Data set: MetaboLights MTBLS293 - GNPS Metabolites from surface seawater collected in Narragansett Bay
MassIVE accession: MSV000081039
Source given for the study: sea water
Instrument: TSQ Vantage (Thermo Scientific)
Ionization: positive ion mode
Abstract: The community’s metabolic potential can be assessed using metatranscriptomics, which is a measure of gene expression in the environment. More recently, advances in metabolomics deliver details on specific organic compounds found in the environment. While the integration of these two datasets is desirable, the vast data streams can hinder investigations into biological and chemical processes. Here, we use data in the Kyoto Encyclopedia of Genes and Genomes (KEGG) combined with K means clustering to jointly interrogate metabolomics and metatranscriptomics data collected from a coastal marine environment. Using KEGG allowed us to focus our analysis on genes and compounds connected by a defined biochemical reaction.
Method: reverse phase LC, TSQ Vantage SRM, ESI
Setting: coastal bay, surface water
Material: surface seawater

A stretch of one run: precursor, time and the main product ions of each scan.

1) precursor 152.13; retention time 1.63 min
70.0767 3
82.9175 2
96.0238 3
107.0563 5
108.9947 7
109.8848 20
110.8454 70
116.0484 4
120.0531 10
120.9043 4
125.0167 8
130.8748 26
133.9522 35
135.0076 100
149.1535 4

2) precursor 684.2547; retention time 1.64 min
295.0804 16
343.7043 24
429.9929 34
432.2843 7
487.7213 25
495.3333 4
531.2393 33
564.0382 100
566.5240 10
595.4575 22
601.4642 13
613.5009 19
630.6399 32
631.4167 4
632.7855 77
639.2318 24
643.7962 7
648.9140 45
666.0547 14
666.7007 15
667.4646 21

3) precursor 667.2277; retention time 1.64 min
324.9446 12
454.7946 6
483.1182 6
510.0453 7
513.3477 19
517.1605 19
543.5326 8
553.2180 5
562.9564 6
571.2606 17
579.5053 25
613.8480 100
614.8417 15
620.9034 15
630.8796 27
631.6225 63
632.6442 20
648.9462 32
649.4465 25

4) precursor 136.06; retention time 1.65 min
88.9869 8
93.9994 4
102.0425 6
106.8689 5
107.9703 18
114.8459 15
117.9318 100
118.8346 15
124.0667 7
126.9280 16

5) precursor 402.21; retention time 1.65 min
315.0231 4
348.1690 27
355.8914 3
360.3947 3
366.1722 40
384.1282 100
385.2286 7
393.8995 4

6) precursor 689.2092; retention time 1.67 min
347.2222 8
365.0630 50
366.1819 4
437.0844 4
509.0758 44
510.1818 19
527.0864 50
528.1404 11
569.1542 7
599.1928 100
600.1631 27
629.1417 8
630.1867 2
671.1795 91
672.1755 31

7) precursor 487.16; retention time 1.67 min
211.1112 11
240.1112 6
270.1123 7
284.9411 6
289.1741 13
324.7760 24
358.0359 15
362.8304 16
368.2026 16
373.1976 6
384.2354 17
398.7010 4
415.8618 8
422.3370 28
440.7757 6
469.0302 100

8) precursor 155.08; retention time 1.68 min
72.9238 15
77.0353 3
83.8702 4
84.9593 4
94.8825 9
96.0389 10
97.1180 5
98.9334 5
99.9960 5
108.9133 83
111.0374 26
112.1076 4
112.9915 22
122.9007 18
124.9943 25
126.9174 26
128.0869 10
133.9743 23
136.9976 100
138.0383 11
143.0371 22
146.1105 16

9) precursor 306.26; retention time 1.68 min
135.8244 4
144.9478 8
171.0689 4
217.1995 3
252.9696 2
262.2481 3
263.2184 2
264.9272 13
287.8509 8
289.0313 100
297.7418 3

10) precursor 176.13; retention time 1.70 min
86.8660 4
99.9332 64
116.9511 70
144.0241 100
157.9222 3

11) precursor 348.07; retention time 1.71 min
129.0785 5
136.0194 100
172.1518 3
179.1491 5
185.9807 3
191.9040 4
206.1847 5
210.0806 10
225.0606 3
227.2240 22
230.1093 10
231.9070 4
243.9887 4
245.1306 4
278.2257 3
286.8797 14
288.1338 10
302.9805 78
304.0823 22
311.2647 8
313.8795 5
330.2069 11

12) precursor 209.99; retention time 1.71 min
117.9196 4
122.0345 4
127.0061 7
129.9950 18
134.9280 10
137.0040 6
137.9388 12
140.0311 6
146.9240 5
149.1385 10
152.1177 7
153.8729 37
158.9775 7
163.1846 9
164.9606 29
166.1356 7
168.9173 86
191.0471 16
192.0232 100
193.1615 17
193.8905 62
195.0851 11

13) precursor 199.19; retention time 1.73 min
66.8942 9
68.9319 16
69.9420 10
72.0546 10
73.9319 8
80.9878 17
81.9742 13
83.0289 17
84.0599 13
92.9772 12
93.9811 13
96.0271 10
97.0233 22
98.0248 26
107.0143 10
108.0358 19
110.9186 37
139.0613 9
157.9324 100
163.0294 19
170.9768 9
181.1120 79

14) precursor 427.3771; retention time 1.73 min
128.9509 32
140.9213 4
268.8695 100
286.8938 43
328.2345 2
372.9904 3
380.8639 3
383.0559 2
389.3610 5
391.0449 4
409.2832 4
413.3716 2

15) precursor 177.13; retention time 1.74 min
59.9511 11
71.0784 2
85.9325 11
97.0223 4
100.0820 11
100.9515 47
116.9799 24
117.9251 23
131.0587 4
135.9014 5
144.1164 6
145.0299 86
148.9530 100
158.9705 11

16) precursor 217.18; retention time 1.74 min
72.9880 11
91.0784 7
102.0121 8
106.9812 6
110.9742 23
116.0852 35
127.1141 14
129.1499 13
145.1726 11
146.8587 13
155.0095 100
156.8266 4
157.9688 16
173.0655 53
174.9871 12
175.8690 49
180.7854 6
185.0276 9
189.0164 6
199.1176 69
203.1255 5
207.9967 4

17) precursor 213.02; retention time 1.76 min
69.0004 4
69.9135 5
70.9319 3
87.9889 27
95.0274 12
96.9880 7
99.9941 6
109.9846 3
116.1456 9
128.9542 3
138.8816 5
155.0531 5
163.1833 14
166.0524 10
166.9233 42
169.0876 6
170.0991 4
177.0986 14
181.0085 4
184.0278 3
184.9869 3
195.0866 100

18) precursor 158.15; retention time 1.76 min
57.9138 16
98.0131 3
101.9194 54
116.0394 5
116.8757 100
123.0844 9
130.1470 2
139.9182 12
141.1195 4

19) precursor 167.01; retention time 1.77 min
107.1123 3
110.9855 16
121.0083 2
125.0002 3
125.8537 100
140.0397 4
149.0215 18
150.0236 4

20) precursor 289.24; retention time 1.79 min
106.1183 19
117.9587 6
145.0101 43
151.1626 23
154.0346 19
156.1190 7
169.0833 5
172.1508 12
188.2052 20
201.9528 9
205.2086 12
214.2656 30
216.9007 37
227.2834 9
230.0541 55
246.9560 8
247.8980 72
264.7065 11
271.1102 72
272.1877 100
279.1422 46
280.1206 75

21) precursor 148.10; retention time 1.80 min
74.0935 20
86.0797 5
88.0350 21
102.0938 59
103.9479 71
106.0010 12
107.0049 36
119.9718 100
131.0100 34

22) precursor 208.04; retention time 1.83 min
69.9065 16
76.8764 2
79.0001 5
87.9690 18
93.9339 5
95.9428 15
97.1100 2
114.0180 9
132.1109 31
134.9881 6
138.9934 10
146.1070 100
150.0282 32
154.1335 6
162.1615 11
166.0053 15
166.9386 49
172.2187 2
179.0470 8
180.0761 3
181.1663 7
190.2079 27

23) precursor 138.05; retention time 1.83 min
66.9558 4
78.0778 12
82.0678 29
82.9215 10
95.0341 36
96.0789 13
97.9706 4
101.9301 14
105.9574 55
110.0724 22
111.1150 7
119.9846 76
120.9965 100
123.9488 8

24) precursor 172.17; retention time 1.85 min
58.9621 5
59.9368 4
72.0199 100
72.9507 15
88.0341 9
88.9691 85
89.9404 42
98.0650 2
110.0014 3
114.0721 3
115.9606 56
123.0728 10
125.9951 42
127.0119 2
130.0829 29
130.8500 5
144.0327 8
145.1148 9
154.1925 32
155.1353 42

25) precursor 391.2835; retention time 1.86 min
121.0394 7
148.9834 57
149.8749 100
150.9923 66
167.0486 3
169.1144 6
260.2834 6
262.1939 29
278.8608 4
280.0651 26
281.0554 63
349.0299 6
351.2400 9
375.1945 4
383.6625 14

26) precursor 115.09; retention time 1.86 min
68.9765 9
71.8825 25
73.0490 18
80.0532 2
84.9488 5
86.9969 32
88.0756 24
96.9642 100

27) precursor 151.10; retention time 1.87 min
80.8681 2
83.9784 3
86.9138 2
88.9037 100
106.8996 14
108.9150 5
109.8750 37
114.9293 2
123.0225 17
133.0462 92
134.0537 6

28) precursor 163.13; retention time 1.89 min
72.9726 7
88.9808 14
91.0697 20
101.0887 7
104.1351 3
104.9512 2
106.9911 56
119.0159 3
120.8629 100
122.0747 14
135.1343 9
138.9778 5
145.0100 19

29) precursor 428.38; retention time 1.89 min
128.8815 20
129.9208 24
146.9000 18
149.9423 6
268.8442 37
269.8436 100
287.2971 25
287.9359 59
341.1312 12
348.8674 5
397.9691 5

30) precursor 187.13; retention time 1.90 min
80.9133 13
82.9080 6
99.0910 5
110.8850 2
113.0758 11
114.8968 8
126.9820 12
130.1218 5
130.9129 15
137.1352 17
140.9308 10
142.1466 3
143.0811 9
144.0937 8
145.0435 8
145.9354 6
151.1170 14
155.0983 61
159.1435 15
168.9811 100
170.0248 4
173.0115 4

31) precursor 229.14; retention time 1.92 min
82.9647 3
94.9789 2
96.8748 3
100.8784 3
108.9797 5
128.9001 26
140.9980 6
141.9055 11
146.9499 50
150.9184 4
155.0415 4
182.8087 3
193.1002 7
211.0581 100

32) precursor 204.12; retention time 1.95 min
84.8903 100
100.1141 2
144.8155 60
175.9420 6
177.1960 3
186.0918 17
187.0521 4
189.0232 6

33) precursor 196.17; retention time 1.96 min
66.9185 6
81.0792 9
84.1088 11
92.9928 6
94.8815 19
96.0729 13
97.0561 26
105.0044 6
111.0372 6
119.1283 15
120.9981 22
126.0135 15
133.0648 21
135.0923 5
137.0977 12
138.1059 14
149.1608 6
150.0206 100
154.9884 36
161.0610 57
177.9190 86
179.1312 65

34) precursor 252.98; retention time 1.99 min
122.8505 7
136.0042 3
138.0558 7
141.0087 5
148.8873 4
175.9136 8
181.1696 9
193.1284 8
195.1636 3
196.9981 70
203.0106 5
204.0691 4
207.1881 24
210.2435 13
212.0380 5
220.8257 3
224.1359 8
225.2625 10
233.9052 4
235.2871 100
235.8266 97
237.0355 8

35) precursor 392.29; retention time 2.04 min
148.9054 100
149.8923 54
166.9093 15
168.0315 12
260.8550 14
278.8790 3
280.0085 30

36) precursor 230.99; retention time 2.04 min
104.9496 9
105.9549 7
120.8671 3
129.8999 8
137.1088 8
139.1154 7
142.9958 4
145.1141 5
150.8835 13
161.1843 14
171.1735 65
173.0454 3
175.0283 4
177.1317 7
185.1741 18
187.1840 31
189.1352 19
189.8269 6
194.8257 100
202.1325 4
212.2044 4
213.0140 86

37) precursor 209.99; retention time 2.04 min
96.0837 3
107.1169 2
109.1302 2
110.0067 6
113.0269 5
127.9181 9
129.8869 61
134.0185 7
139.0341 10
151.0037 14
153.1563 10
154.1496 13
165.0528 2
166.9802 8
168.8867 100
181.0906 5
182.1477 7
191.9890 27
193.0670 29
193.9466 44
195.1729 10

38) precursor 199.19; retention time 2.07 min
68.8921 18
79.9816 10
80.9466 19
82.9412 31
93.9708 12
96.0892 21
97.0092 26
98.0298 34
100.0928 16
107.9842 23
111.1496 34
112.0056 11
114.9659 10
121.0178 14
122.1615 19
129.1493 32
149.1549 23
153.1552 10
157.0342 30
157.9680 100
163.0488 24
181.0076 99

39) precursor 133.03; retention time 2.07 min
57.9770 5
62.0355 3
70.9980 6
71.9848 6
75.9252 4
76.9674 4
83.0651 3
84.9122 3
86.0224 7
86.9409 53
88.0285 44
88.9996 8
90.0384 4
91.0056 7
100.9274 22
105.0482 14
115.0687 100
115.9198 50

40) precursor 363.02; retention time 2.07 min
112.9100 12
129.1299 25
240.2729 9
247.2554 23
247.9717 100
250.2371 13
258.1122 15
287.1127 21
324.9720 6
326.7538 14
328.8036 5
331.2500 2
345.1291 78

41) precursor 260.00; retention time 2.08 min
104.9091 2
119.0417 5
146.9650 29
171.1290 21
172.1427 2
179.1071 5
184.9133 9
200.0738 2
203.2474 3
204.1448 3
209.1887 4
214.1006 5
216.1446 5
217.0300 8
218.7568 100
229.1330 2
240.9021 9
242.0889 10
242.9876 45

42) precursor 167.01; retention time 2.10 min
111.0050 23
122.8889 2
125.8398 100
139.1194 3
140.1008 5
149.0719 19
149.9749 5

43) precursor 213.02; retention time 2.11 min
88.0332 32
89.0685 5
95.0875 12
106.9487 9
121.0759 7
123.9906 42
125.0845 20
131.1653 7
133.0697 5
139.0202 5
141.1779 5
141.9630 5
157.0602 7
161.2077 7
163.1424 11
166.8785 43
170.1971 11
171.1488 17
177.0736 25
185.2308 5
193.9021 17
195.1305 100

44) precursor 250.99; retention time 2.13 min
116.9837 11
150.9384 2
163.1772 5
174.9405 5
175.9822 2
176.8201 2
190.9799 3
192.9633 3
195.1983 6
205.0441 8
205.9629 3
209.8754 100
233.1361 22

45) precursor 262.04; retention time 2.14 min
82.8824 4
146.9163 7
160.2039 5
179.1118 9
182.1151 16
183.1398 3
191.2247 11
202.1246 6
205.0383 8
206.0476 10
209.0323 5
212.2013 4
215.1647 11
216.0231 8
218.2316 6
219.0520 20
220.2772 20
220.8529 53
225.8784 16
234.2184 4
244.0569 27
244.8670 100

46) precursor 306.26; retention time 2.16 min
144.8837 6
216.9299 12
255.2233 2
259.8813 10
264.9671 3
288.9941 100

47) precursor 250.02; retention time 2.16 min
83.1145 4
118.1572 8
133.1045 10
134.9888 8
135.9135 16
143.8681 9
151.9399 5
159.0650 14
185.1143 9
189.0262 5
193.2124 38
195.0390 6
202.8277 11
204.1151 26
208.8359 100
212.0280 5
217.1099 5
221.0632 17
226.2461 11
232.2279 97
232.7365 85
235.2744 7

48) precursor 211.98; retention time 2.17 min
77.9508 7
93.1096 11
99.9853 3
106.0563 14
113.0023 4
123.0748 10
123.8832 100
129.9729 4
138.0653 4
149.1028 12
155.9895 7
164.9827 13
166.0943 4
167.0101 4
168.9490 9
171.0498 54
173.8979 14
174.9318 4
184.0751 4
193.0776 17
194.1775 31
195.1421 8

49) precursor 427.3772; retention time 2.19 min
128.9077 26
140.8591 3
148.9720 3
251.1846 4
268.9427 100
287.2007 43
378.2076 4
385.2628 3
387.0579 2
408.8423 3

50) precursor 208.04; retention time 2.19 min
91.9240 8
94.9594 11
95.8917 10
110.0504 5
131.0109 13
143.9210 6
149.0383 31
150.0858 10
153.0377 6
162.1774 10
162.9548 9
164.0580 17
165.8357 7
166.8904 100
172.0370 4
173.0620 9
179.1163 5
180.0113 14
189.2056 9
190.1071 60
191.1171 67
192.1158 6

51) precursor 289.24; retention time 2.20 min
105.9381 5
109.1068 15
118.1558 10
118.9129 8
137.1299 8
155.9436 15
165.0071 17
173.0401 10
215.9214 12
217.0373 38
219.0550 7
227.0079 5
228.9922 52
236.1140 5
243.0162 14
244.7700 37
247.9064 100
252.9504 10
257.8882 14
261.7283 22
271.0760 88
279.7358 47

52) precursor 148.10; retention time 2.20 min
68.9431 5
77.9587 2
86.0918 13
87.9639 3
89.0281 3
102.0340 24
103.8792 33
105.1015 15
112.0470 21
115.1061 3
120.0963 7
121.1103 3
129.9016 100
131.0571 22

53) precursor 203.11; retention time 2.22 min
86.0239 11
90.9236 24
114.8833 6
116.0897 27
123.8692 7
125.1110 6
129.1301 7
129.8663 6
136.8789 6
141.1660 9
142.9765 11
145.0558 16
147.1286 7
159.0112 27
160.1170 9
161.1605 26
161.9693 75
166.8636 23
174.7970 18
180.0401 13
184.8769 100
186.0419 6

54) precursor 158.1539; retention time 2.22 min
101.9544 35
116.8639 100
139.8931 6
140.9900 2

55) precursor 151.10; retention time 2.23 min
62.9456 5
88.9011 100
93.0399 2
94.9986 3
106.9105 2
108.9898 7
109.8732 35
123.0137 8
132.9381 67
134.0381 2

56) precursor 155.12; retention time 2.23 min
71.0606 2
72.9963 13
92.8665 5
94.9207 10
98.0162 5
99.0538 6
108.9840 100
110.9899 10
113.0997 8
113.8963 31
122.9684 8
126.9307 20
136.9326 90
138.0063 12

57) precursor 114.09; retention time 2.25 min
68.0668 6
68.9409 10
71.0726 5
72.9296 100
75.0498 3
78.9168 21
83.9937 5
85.9395 4
87.0107 12
95.9138 42
96.9289 22

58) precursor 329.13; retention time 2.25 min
166.1716 8
197.1668 26
216.1461 6
225.2099 11
228.1158 13
233.0722 28
249.1171 20
252.1377 8
253.0704 11
260.9677 16
263.3261 6
270.1897 27
275.1082 6
283.1868 78
285.2188 11
286.1183 8
287.8714 8
296.1592 41
310.8254 36
312.2310 9
314.0804 100
320.7923 12

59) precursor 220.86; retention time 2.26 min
86.8938 8
112.9541 10
114.0467 9
121.8337 7
126.9819 11
145.1146 10
147.1582 8
149.9790 22
159.0189 8
163.0312 13
165.0299 47
174.1425 10
175.0507 21
177.9483 33
178.9858 42
180.0068 29
185.0958 8
193.1663 39
198.1719 8
202.1698 27
202.9296 100
203.8050 13

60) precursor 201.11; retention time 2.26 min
83.0020 5
94.9578 16
98.8644 12
109.0869 7
111.0431 21
113.9955 13
121.1178 5
128.9542 80
139.0638 4
141.0281 5
145.1111 9
151.1783 9
155.0746 15
155.9731 21
157.0886 7
159.0326 6
163.0404 4
165.0973 16
167.9201 4
172.9301 5
183.0090 100
184.0961 5
